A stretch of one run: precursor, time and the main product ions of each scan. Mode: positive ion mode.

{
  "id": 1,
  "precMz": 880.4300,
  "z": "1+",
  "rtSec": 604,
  "MZ": [450.2431,665.2900,666.0223,695.6122,711.3610,827.3768,836.5380,845.5145,862.3745,863.4172],
  "I": [34,100,12,10,10,8,10,38,22,38]
}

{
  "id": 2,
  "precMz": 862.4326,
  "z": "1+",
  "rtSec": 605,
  "MZ": [602.4399,651.4747,677.5995,695.4888,802.3872,818.6053,826.4547,827.4279,844.4047,845.4246],
  "I": [18,28,100,18,15,17,14,72,59,41]
}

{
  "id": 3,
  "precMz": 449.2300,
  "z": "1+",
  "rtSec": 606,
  "MZ": [298.1182,393.0896,431.3612,432.1942],
  "I": [5,28,23,100]
}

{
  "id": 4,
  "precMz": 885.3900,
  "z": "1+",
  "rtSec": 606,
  "MZ": [113.8382,153.1599,217.9225,283.0176,453.1880,454.1922,455.1914,469.4507,603.5294,610.0983],
  "I": [5,5,7,100,11,12,13,5,19,6]
}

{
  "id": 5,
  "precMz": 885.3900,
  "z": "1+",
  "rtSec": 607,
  "MZ": [282.9601,453.1815,454.1779,455.1726,603.6102,625.5369,867.3738,868.4409],
  "I": [23,68,100,71,9,49,9,4]
}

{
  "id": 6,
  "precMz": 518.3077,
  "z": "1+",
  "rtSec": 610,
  "MZ": [173.1221,297.1544,431.1716,462.2291,465.2279,472.2690,483.2564,500.3027,501.2418,509.9081],
  "I": [6,10,8,8,21,9,78,50,100,9]
}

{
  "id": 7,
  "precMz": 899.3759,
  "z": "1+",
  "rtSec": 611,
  "MZ": [453.2246,469.2539,601.3000,639.4919,714.6886,749.3451,853.3021,877.6130,881.3946,882.2227],
  "I": [64,28,17,67,23,15,23,15,100,31]
}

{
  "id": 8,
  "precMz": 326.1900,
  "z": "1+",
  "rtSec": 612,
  "MZ": [153.0461,165.0419,177.0127,179.0586,195.0551,207.0484,225.0893,265.1324,308.1671,309.1225],
  "I": [6,18,9,13,6,100,21,6,7,25]
}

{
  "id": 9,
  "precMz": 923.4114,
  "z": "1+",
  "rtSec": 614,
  "MZ": [627.5543,663.5073,773.5069,775.2554,863.4244,877.3306,879.6796,905.4155,906.4572,914.3015],
  "I": [15,91,26,20,19,11,19,100,25,11]
}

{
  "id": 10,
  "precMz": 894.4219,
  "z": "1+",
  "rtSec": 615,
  "MZ": [283.0397,611.7217,612.6346,634.6484,760.3691,834.5123,841.1208,859.4579,876.5172,877.5536],
  "I": [19,29,37,18,24,17,22,66,95,100]
}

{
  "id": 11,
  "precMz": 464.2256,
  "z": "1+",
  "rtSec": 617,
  "MZ": [213.0085,237.1093,246.9934,353.0522,394.2625,408.1831,428.2607,429.2095,446.2089,447.2252],
  "I": [8,9,7,100,8,12,8,98,45,81]
}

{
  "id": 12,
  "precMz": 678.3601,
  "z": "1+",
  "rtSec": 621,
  "MZ": [133.0853,184.0725,247.2044,291.2299],
  "I": [15,100,8,10]
}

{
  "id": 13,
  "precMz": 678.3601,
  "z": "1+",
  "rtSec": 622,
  "MZ": [183.9871,493.2371,643.3667,660.3907,661.4355],
  "I": [12,17,5,10,100]
}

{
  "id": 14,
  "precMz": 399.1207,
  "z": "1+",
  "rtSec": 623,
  "MZ": [119.0728,187.1122,213.0738,249.1268,285.1257,297.1664,299.1593,329.1510,363.1512,381.2192],
  "I": [45,15,16,35,23,33,29,19,13,100]
}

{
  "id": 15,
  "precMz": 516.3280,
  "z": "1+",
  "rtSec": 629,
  "MZ": [137.9419,293.0678,375.2127,415.1588,460.2920,470.2530,481.2601,486.2432,498.2613,499.2019],
  "I": [12,7,14,10,12,6,25,10,35,100]
}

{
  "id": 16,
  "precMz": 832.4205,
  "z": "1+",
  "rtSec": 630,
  "MZ": [418.2791,437.2689,438.2526,647.6309,745.5388,779.3761,796.7412,797.4333,814.3536,815.3965],
  "I": [11,15,17,100,55,11,21,23,56,44]
}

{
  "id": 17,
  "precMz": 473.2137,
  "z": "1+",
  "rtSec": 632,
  "MZ": [119.0865,221.0421,399.3145,403.1631,413.2270,417.3451,427.2282,453.2060,455.2120,456.2977],
  "I": [63,12,12,11,14,18,50,14,100,38]
}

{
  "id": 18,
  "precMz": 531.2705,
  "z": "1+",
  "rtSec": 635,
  "MZ": [119.0577,133.0257,235.1352,237.1184,243.0614,261.0740,279.0860,307.0987,397.1864,411.1761],
  "I": [32,31,65,9,32,10,16,68,53,100]
}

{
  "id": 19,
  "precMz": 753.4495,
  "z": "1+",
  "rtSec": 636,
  "MZ": [233.1597,279.2034,293.1415,339.1619,437.1914,693.5215,707.3335,718.5300,735.3041,736.3894],
  "I": [21,27,32,100,26,80,12,17,43,94]
}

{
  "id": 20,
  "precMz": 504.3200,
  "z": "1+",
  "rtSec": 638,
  "MZ": [415.2643,419.2493,430.2424,459.3581,469.2383,486.2223,487.2673],
  "I": [27,8,10,6,22,16,100]
}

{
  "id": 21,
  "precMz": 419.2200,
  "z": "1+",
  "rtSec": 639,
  "MZ": [119.0318,120.0374,121.0289,121.9769,283.0955,297.0765,298.0743,299.1061,363.1566,401.1668],
  "I": [86,100,38,8,15,18,24,12,10,29]
}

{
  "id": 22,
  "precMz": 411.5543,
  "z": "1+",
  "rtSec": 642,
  "MZ": [133.0084,215.0376,233.0564,243.0531,261.0680,277.0557,355.1373,383.2028,393.2032,394.2733],
  "I": [100,21,21,47,26,25,38,16,92,36]
}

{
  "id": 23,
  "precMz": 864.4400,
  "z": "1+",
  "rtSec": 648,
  "MZ": [563.7025,653.6329,665.4063,679.5972,763.5707,820.4352,828.3740,829.4146,846.4808,847.5970],
  "I": [16,83,11,100,11,11,11,36,65,99]
}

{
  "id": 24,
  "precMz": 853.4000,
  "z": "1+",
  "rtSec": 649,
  "MZ": [437.1724,438.1594,439.1646,654.6586,835.5246,836.4221],
  "I": [68,100,70,12,9,8]
}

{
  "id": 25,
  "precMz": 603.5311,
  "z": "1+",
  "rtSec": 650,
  "MZ": [265.2131,319.2388,321.2592,341.2879,469.0341,489.1302,529.5193,585.2388,586.2828,603.5263],
  "I": [64,16,19,28,14,32,15,18,15,100]
}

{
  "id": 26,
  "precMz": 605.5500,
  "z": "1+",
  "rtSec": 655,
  "MZ": [247.2173,265.2234,266.2373,267.2307,321.2565,494.2749,531.5295,587.3125,588.3353,605.5579],
  "I": [10,47,6,18,10,7,9,7,9,100]
}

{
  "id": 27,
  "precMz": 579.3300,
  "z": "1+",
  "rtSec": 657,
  "MZ": [394.2453,544.3032,544.9078,562.3121],
  "I": [6,100,4,17]
}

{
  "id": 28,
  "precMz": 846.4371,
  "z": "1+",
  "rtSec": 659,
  "MZ": [415.2956,432.2076,432.8222,548.3262,586.0591,626.6895,639.6989,661.7134,811.5095,828.3617],
  "I": [53,100,16,7,8,16,14,10,17,21]
}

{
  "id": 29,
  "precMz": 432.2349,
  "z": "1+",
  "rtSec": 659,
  "MZ": [297.0465,298.1212,414.2200,415.1935],
  "I": [11,14,7,100]
}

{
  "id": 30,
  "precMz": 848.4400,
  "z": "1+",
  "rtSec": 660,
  "MZ": [222.0690,415.3201,416.2408,417.2504,432.2757,649.6520,663.6644,747.5355,795.4507,813.5141],
  "I": [41,38,72,58,37,44,46,100,37,71]
}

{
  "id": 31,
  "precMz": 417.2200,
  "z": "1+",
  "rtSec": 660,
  "MZ": [119.0850,120.0883,121.0916],
  "I": [100,59,17]
}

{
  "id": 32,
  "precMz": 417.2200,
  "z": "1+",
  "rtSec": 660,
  "MZ": [119.0515,120.0357,121.0557,126.9817,133.0080,278.1196,279.0755,295.1545,296.0948,297.0772],
  "I": [100,76,19,7,5,5,8,5,21,29]
}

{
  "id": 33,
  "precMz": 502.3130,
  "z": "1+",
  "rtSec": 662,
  "MZ": [361.3181,373.2223,415.2723,428.2528,429.1726,467.2628,484.2864,485.3178],
  "I": [5,7,7,4,11,5,10,100]
}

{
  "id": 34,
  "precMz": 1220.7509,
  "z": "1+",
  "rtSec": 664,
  "MZ": [605.4373,672.5128,727.3469,790.3662,1098.5361,1185.5807,1198.3929,1200.4664,1202.4817,1203.5256],
  "I": [38,30,43,46,35,46,36,33,100,40]
}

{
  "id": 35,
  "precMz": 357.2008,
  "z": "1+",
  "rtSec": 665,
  "MZ": [126.0591,184.0685,195.0605,213.0599,223.0417,238.0793,241.0654,266.0553,284.0858,339.1863],
  "I": [12,83,80,100,19,17,10,78,11,29]
}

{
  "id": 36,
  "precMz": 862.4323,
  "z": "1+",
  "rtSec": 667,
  "MZ": [460.1785,651.7080,655.7313,677.6354,764.6932,792.4147,806.3372,827.5498,844.3553,845.4609],
  "I": [54,40,27,100,41,21,33,51,52,27]
}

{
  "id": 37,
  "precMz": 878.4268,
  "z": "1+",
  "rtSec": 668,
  "MZ": [577.5469,675.6026,679.6651,693.6639,744.5046,791.6268,824.9182,843.4664,860.4504,861.4618],
  "I": [75,14,14,50,14,16,15,40,59,100]
}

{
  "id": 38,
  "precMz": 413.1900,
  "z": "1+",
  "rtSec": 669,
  "MZ": [119.0476,129.0164,133.0043,199.0652,215.0189,227.0646,245.0651,263.0923,279.0767,395.1829],
  "I": [29,16,27,11,8,7,14,13,100,31]
}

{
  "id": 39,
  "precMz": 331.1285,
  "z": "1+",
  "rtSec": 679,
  "MZ": [83.0675,174.9846,181.0099,226.9873,231.0457,275.0461,303.1518,312.1992,313.1510],
  "I": [7,54,6,8,35,100,4,6,27]
}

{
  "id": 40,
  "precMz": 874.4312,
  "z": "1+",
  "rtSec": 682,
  "MZ": [559.3179,592.5909,614.5876,689.6456,738.5992,741.4040,787.5555,839.4751,856.3942,857.3946],
  "I": [33,15,32,100,19,28,29,29,58,52]
}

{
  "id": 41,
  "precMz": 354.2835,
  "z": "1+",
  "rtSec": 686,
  "MZ": [103.0562,175.0963,337.1768],
  "I": [100,78,43]
}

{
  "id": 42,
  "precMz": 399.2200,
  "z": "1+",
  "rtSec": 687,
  "MZ": [119.0419,120.0348,128.9925,132.9966,261.0585,263.0898,279.1016,299.1212,381.2177],
  "I": [100,4,9,6,20,13,34,10,17]
}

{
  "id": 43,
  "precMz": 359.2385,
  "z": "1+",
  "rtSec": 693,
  "MZ": [271.1877,285.0685,299.1540,303.1113,313.2270,321.2111,323.1339,331.1475,341.1654,342.1521],
  "I": [7,12,8,25,13,11,12,7,100,11]
}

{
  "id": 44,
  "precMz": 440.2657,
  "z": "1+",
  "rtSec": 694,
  "MZ": [119.0223,310.9829,421.3338,422.3788,423.1963],
  "I": [8,13,4,17,100]
}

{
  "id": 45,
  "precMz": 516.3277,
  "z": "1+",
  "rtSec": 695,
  "MZ": [305.1791,373.1706,443.2375,498.4315,499.3162],
  "I": [4,10,50,8,100]
}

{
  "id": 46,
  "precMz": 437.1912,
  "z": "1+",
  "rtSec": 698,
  "MZ": [210.1417,227.1689,228.1576,363.2257,401.1165,402.2579,418.3391,419.2884,420.3050,437.1885],
  "I": [59,16,37,19,13,12,12,100,45,92]
}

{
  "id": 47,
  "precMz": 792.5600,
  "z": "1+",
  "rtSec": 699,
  "MZ": [605.5876,606.6143,607.6027],
  "I": [13,18,100]
}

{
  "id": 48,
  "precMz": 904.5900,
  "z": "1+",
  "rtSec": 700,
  "MZ": [299.0738,644.8065,719.6195,817.5685,847.3918,848.4229,860.3467,886.5660,887.3704,888.0043],
  "I": [29,21,32,28,14,22,15,100,63,22]
}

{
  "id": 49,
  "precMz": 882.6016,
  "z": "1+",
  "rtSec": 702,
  "MZ": [283.0371,622.4639,697.6260,795.5679,829.4496,836.3920,846.5847,847.4692,864.3932,865.4737],
  "I": [16,39,21,100,16,17,16,39,89,61]
}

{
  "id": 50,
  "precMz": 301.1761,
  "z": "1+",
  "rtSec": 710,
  "MZ": [217.1099,241.1284,245.0315,255.1341,259.0635,265.1353,273.1153,282.1489,283.1142,284.0879],
  "I": [5,5,17,22,7,8,13,7,100,5]
}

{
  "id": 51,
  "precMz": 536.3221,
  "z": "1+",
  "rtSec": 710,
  "MZ": [115.0749,149.0443,184.0729,281.0500,299.0604,344.9739,359.0250,415.0345,460.9503,520.9161],
  "I": [100,22,7,30,49,14,6,16,8,42]
}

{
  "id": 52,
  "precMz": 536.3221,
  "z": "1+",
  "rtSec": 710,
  "MZ": [280.9969,501.2333,503.0875,518.4743,519.1802],
  "I": [5,100,8,12,26]
}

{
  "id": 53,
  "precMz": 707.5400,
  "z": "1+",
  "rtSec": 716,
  "MZ": [183.9988,184.9980,420.2811,596.3406,689.4028,690.3753],
  "I": [100,19,4,17,11,19]
}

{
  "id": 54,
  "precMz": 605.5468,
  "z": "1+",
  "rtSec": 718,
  "MZ": [247.1893,265.1935,267.2129,321.2371,531.4926,540.9825,575.1761,587.3075,597.0129,605.5422],
  "I": [8,47,18,10,9,21,22,8,68,100]
}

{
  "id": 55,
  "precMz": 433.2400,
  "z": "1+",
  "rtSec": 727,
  "MZ": [119.0850,165.0651,177.0901,253.1323,283.1427,299.1376],
  "I": [100,11,6,13,7,8]
}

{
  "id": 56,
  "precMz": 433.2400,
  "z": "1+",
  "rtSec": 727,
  "MZ": [119.0420,253.1135,283.1178,299.1179,320.9230,377.1137,398.3170,415.2400,416.2115,433.2415],
  "I": [100,54,63,19,7,6,5,19,34,18]
}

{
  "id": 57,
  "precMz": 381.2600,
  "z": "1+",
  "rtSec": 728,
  "MZ": [185.0256,279.1157,280.1267,321.2218,325.1258,335.1898,345.1642,353.1448,363.1876,364.1970],
  "I": [61,9,12,13,18,19,12,11,100,30]
}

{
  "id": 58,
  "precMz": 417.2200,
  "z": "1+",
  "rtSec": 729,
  "MZ": [119.0487,120.0577,121.0594,126.9981,279.1095,295.0928,296.1118,297.1132,399.2281,400.2250],
  "I": [100,72,18,8,8,6,19,27,26,8]
}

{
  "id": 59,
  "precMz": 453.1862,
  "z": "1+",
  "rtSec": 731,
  "MZ": [210.1141,317.1586,318.1673,319.1121,434.3650,435.2747,436.2707],
  "I": [4,31,14,7,5,100,57]
}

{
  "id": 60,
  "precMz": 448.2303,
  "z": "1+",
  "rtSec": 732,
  "MZ": [314.1614,357.1727,377.2396,392.1937,413.2140,429.3146,430.2439,431.2390,432.1100,448.2289],
  "I": [17,11,18,15,17,17,59,100,15,12]
}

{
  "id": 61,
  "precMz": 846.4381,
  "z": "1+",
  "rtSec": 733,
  "MZ": [531.3221,562.3151,564.0606,660.6307,661.6027,731.4702,811.4314,828.4112,829.4570,846.4296],
  "I": [5,7,12,6,100,7,18,16,30,17]
}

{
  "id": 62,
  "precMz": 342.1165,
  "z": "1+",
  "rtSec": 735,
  "MZ": [97.0360,98.0215,115.9996,133.0180,151.0299,235.0983,265.1137,266.0635,323.1826,324.1629],
  "I": [38,49,40,100,43,20,29,22,40,68]
}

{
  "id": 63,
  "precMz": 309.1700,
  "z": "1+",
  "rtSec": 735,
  "MZ": [115.0385,165.0538,175.1109,179.1059,193.1215,203.1058,207.1006,221.1161,253.1422,277.1787],
  "I": [33,8,5,7,13,6,41,100,87,7]
}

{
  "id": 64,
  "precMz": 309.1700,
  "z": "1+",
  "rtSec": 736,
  "MZ": [114.9996,207.0654,221.0695,253.0971,263.1415,277.1114,291.1500],
  "I": [6,16,56,100,8,51,17]
}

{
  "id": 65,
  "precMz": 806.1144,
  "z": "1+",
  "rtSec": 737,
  "MZ": [184.0725,185.0587,197.0699,233.0253,568.1314,632.0928,681.0693,708.1235,725.1263,789.0869],
  "I": [30,12,9,33,25,50,8,7,19,100]
}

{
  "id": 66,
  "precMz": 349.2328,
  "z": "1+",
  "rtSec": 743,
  "MZ": [249.1043,279.1364,319.1906,321.2163,331.2028],
  "I": [62,100,6,7,18]
}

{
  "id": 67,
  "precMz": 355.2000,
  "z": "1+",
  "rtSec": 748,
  "MZ": [131.1482,215.0439,221.1501,249.1447,257.9391,272.2202,319.2226,355.1998],
  "I": [6,7,42,48,5,5,100,13]
}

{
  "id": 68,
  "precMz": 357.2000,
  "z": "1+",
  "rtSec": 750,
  "MZ": [112.8875,221.1502,249.1451,270.3148,287.1215,289.0784,291.2293,319.2228,357.1974],
  "I": [5,45,43,6,6,7,7,100,16]
}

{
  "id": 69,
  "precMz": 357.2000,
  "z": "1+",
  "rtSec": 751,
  "MZ": [287.1077,319.2188,320.2096,321.2322],
  "I": [12,100,18,7]
}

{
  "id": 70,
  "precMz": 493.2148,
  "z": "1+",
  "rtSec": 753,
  "MZ": [135.0258,325.1805,419.2678,437.1947,457.2506,458.2898,465.2729,474.6876,475.2977,476.1912],
  "I": [13,18,14,14,16,13,11,14,68,100]
}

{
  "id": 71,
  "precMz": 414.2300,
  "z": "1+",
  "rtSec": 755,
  "MZ": [133.0181,263.0696,279.0782,280.0887,379.2537,396.2143,397.1986],
  "I": [5,24,18,31,4,32,100]
}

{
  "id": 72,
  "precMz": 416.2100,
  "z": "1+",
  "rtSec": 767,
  "MZ": [119.0408,120.0353,126.9750,132.9793,277.0699,278.0852,295.0633,296.0791,398.1707,399.2404],
  "I": [100,60,8,5,5,8,15,27,5,5]
}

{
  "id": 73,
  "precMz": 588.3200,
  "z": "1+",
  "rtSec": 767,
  "MZ": [133.0641,135.0797,136.0831,173.0952,285.1470,286.1503,287.1533,325.1781,326.1815,327.1842],
  "I": [10,100,55,8,11,17,8,8,17,12]
}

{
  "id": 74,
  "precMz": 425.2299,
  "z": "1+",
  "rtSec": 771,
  "MZ": [119.0510,133.0212,141.0202,161.0696,187.0673,215.0375,233.0481,275.1149,291.1091,408.3299],
  "I": [100,13,7,11,8,23,6,19,21,7]
}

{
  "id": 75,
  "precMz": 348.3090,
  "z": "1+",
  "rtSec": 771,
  "MZ": [122.0479,166.0943,256.2567,260.2615,292.1442,300.3026,306.1595,330.2717,331.2479,348.3133],
  "I": [5,9,24,3,7,13,5,21,9,100]
}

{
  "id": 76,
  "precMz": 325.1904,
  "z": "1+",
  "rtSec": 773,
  "MZ": [135.0387,173.0401,269.0937,307.1884],
  "I": [56,7,100,22]
}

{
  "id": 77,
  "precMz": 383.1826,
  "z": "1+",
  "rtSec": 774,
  "MZ": [119.0130,132.9750,156.9907,173.0215,203.0346,215.0321,233.0440,327.1116,347.1562,365.1648],
  "I": [100,9,8,8,8,24,21,9,20,42]
}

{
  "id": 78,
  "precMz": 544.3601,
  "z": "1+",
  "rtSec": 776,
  "MZ": [285.0185,403.2196,471.2981,496.3121,498.2471,501.3692,509.2771,514.3100,526.3438,527.3096],
  "I": [7,10,10,43,6,6,11,75,100,77]
}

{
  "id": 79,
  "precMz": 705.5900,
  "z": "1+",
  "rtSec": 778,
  "MZ": [184.0149,687.5076,688.4741],
  "I": [100,14,19]
}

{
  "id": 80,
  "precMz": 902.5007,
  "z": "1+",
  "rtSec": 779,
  "MZ": [478.4172,620.7634,632.7420,717.5682,782.7068,846.6268,858.4434,867.5744,884.4322,885.4063],
  "I": [17,10,11,22,13,11,28,13,100,19]
}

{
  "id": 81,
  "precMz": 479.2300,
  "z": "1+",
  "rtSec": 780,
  "MZ": [227.0805,228.0532,405.2300,409.2191,423.2008,433.3277,461.1715,462.2091,470.2243,479.2287],
  "I": [11,14,11,9,20,11,100,44,10,23]
}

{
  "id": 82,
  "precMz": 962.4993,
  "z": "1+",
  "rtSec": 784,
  "MZ": [209.1102,493.2592,777.4426,945.5607],
  "I": [7,71,100,27]
}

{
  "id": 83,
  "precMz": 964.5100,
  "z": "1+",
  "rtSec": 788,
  "MZ": [493.2081,494.2405,495.3362,739.3187,777.5137,778.4891,779.4400,928.9009,946.4855,947.4998],
  "I": [35,64,32,8,9,37,100,8,22,53]
}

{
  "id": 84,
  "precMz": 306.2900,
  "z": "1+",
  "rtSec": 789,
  "MZ": [122.0436,123.0296,256.2505,257.2508,258.2704,287.2568,288.2177],
  "I": [16,6,8,100,8,40,4]
}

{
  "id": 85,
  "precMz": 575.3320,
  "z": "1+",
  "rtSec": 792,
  "MZ": [265.2637,299.1164,301.1270,515.3198,519.3443,540.4064,545.3665,557.3011,558.3633,566.7762],
  "I": [12,100,17,11,11,12,18,66,49,16]
}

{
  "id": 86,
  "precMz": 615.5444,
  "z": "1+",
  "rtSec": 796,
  "MZ": [286.2467,304.2547,312.2524,330.2604,433.3457,479.2516,480.2769,585.1422,597.3474,598.3152],
  "I": [20,15,53,15,29,100,16,14,23,51]
}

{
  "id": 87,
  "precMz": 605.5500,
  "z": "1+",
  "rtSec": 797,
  "MZ": [247.1960,265.2085,267.2119,302.3358,304.2677,321.2408,531.5147,587.3633,588.3125,605.5410],
  "I": [9,40,16,5,34,9,7,14,10,100]
}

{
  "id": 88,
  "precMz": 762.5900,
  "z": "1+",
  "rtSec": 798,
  "MZ": [184.0015,185.0012,186.0215,577.5388,621.4982,744.4225,745.4711],
  "I": [100,29,13,61,5,6,8]
}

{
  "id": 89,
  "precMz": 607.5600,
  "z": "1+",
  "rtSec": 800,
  "MZ": [266.2019,352.1987,353.1685,551.4357,561.2646,572.3586,577.4078,579.2397,589.3366,590.3890],
  "I": [8,33,46,28,9,19,15,7,42,100]
}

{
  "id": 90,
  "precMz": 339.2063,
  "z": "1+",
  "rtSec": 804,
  "MZ": [239.0958,269.1164,277.1531,279.1420,283.1208,295.1638,303.2121,321.1950],
  "I": [14,5,9,4,100,19,7,20]
}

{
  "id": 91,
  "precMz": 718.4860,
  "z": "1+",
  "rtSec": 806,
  "MZ": [183.9973,577.5286,700.4030,701.4296],
  "I": [100,72,7,12]
}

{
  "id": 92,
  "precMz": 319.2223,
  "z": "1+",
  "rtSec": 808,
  "MZ": [221.1150,249.1411,263.1119,291.2195,301.1833],
  "I": [18,100,6,12,20]
}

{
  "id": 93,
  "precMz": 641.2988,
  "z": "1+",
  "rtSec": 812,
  "MZ": [267.1840,339.9559,344.2262,569.7378,606.2940,611.0994,622.4838,623.3975,624.2863,632.7316],
  "I": [57,17,11,11,7,59,14,68,100,11]
}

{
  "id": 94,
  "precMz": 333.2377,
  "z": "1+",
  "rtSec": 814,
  "MZ": [233.1033,235.1979,263.1314,277.1658,287.2496,297.1364,303.1986,305.1850,314.2556,315.1911],
  "I": [33,9,37,16,12,9,22,10,15,100]
}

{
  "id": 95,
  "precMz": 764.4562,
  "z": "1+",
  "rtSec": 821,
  "MZ": [156.9569,184.0016,271.0255,385.0065,499.0751,623.5187,704.4751,729.3392,747.4711],
  "I": [22,5,50,11,6,14,13,100,33]
}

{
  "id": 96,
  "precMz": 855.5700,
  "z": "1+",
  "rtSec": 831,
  "MZ": [794.6040,795.5804,837.5917,838.5732,839.2757],
  "I": [11,74,78,100,4]
}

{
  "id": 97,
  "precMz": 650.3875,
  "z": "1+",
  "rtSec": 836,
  "MZ": [559.2784,577.2745,615.3271,632.4367,633.3630],
  "I": [11,44,54,7,100]
}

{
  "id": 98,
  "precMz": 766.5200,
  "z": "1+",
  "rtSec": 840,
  "MZ": [625.5467,705.5153,706.5104,749.5162],
  "I": [18,5,63,100]
}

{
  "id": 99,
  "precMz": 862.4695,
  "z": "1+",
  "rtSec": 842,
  "MZ": [677.6077,726.4471,775.5980,827.4080,844.5263,845.3664],
  "I": [14,6,9,100,23,15]
}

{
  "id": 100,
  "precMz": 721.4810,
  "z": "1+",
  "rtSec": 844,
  "MZ": [121.0642,133.0853,165.0902,177.1111,184.0725,185.0762,247.2043,291.2305],
  "I": [5,31,6,7,100,13,11,24]
}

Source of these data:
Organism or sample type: Homo sapiens
MS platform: LTQ Orbitrap Velos
Preparation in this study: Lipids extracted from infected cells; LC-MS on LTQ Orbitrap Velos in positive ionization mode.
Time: 36 h post-infection
Method: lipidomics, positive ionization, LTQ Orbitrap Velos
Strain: 2B4
Dose: MOI 5
Material: cells
Treatment: icSARS-CoV infection
Dataset: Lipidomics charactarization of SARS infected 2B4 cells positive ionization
